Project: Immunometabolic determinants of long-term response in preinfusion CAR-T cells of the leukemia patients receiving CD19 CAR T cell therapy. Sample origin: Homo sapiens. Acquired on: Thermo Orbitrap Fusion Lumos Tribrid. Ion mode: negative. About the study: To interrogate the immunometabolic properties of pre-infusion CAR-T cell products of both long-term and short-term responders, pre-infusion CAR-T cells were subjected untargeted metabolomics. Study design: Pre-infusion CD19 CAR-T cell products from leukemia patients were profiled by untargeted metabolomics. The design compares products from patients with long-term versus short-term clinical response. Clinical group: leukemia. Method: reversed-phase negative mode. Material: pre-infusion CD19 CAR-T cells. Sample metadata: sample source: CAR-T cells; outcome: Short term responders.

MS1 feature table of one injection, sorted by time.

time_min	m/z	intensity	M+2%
7.62	284.997	3.8e5	-
7.62	315.008	2.6e5	-
7.62	365.024	2.0e5	-
7.62	321.036	5.9e4	-
7.62	388.988	5.8e4	-
7.62	291.027	5.5e4	-
7.63	336.993	3.1e5	-
7.63	335.014	2.6e5	-
7.63	342.983	1.6e5	-
7.63	245.021	7.8e4	-
7.63	128.997	6.4e4	-
7.64	248.996	2.7e5	-
7.65	251.096	3.2e5	-
7.65	317.023	1.2e5	-
7.65	310.978	6.9e4	-
7.65	559.043	5.9e4	-
7.65	246.983	5.4e4	-
7.66	329.024	1.1e5	-
7.66	399.046	7.3e4	-
7.66	547.043	5.5e4	-
7.66	239.014	5.4e4	-
7.66	179.013	5.2e4	-
7.67	267.007	2.6e5	-
7.67	369.036	2.2e5	-
7.67	348.993	2.0e5	-
7.67	339.026	1.3e5	-
7.68	202.475	3.0e5	-
7.68	307.019	2.2e5	-
7.68	385.031	1.7e5	-
7.68	383.052	1.1e5	-
7.68	287.223	7.2e4	-
7.69	251.012	1.3e5	-
7.69	291.026	6.2e4	-
7.69	393.056	5.2e4	-
7.70	356.980	7.3e4	-
7.71	346.995	3.2e5	-
7.71	231.006	1.9e5	-
7.71	202.035	1.2e5	-
7.71	490.998	6.6e4	-
7.71	480.994	6.3e4	-
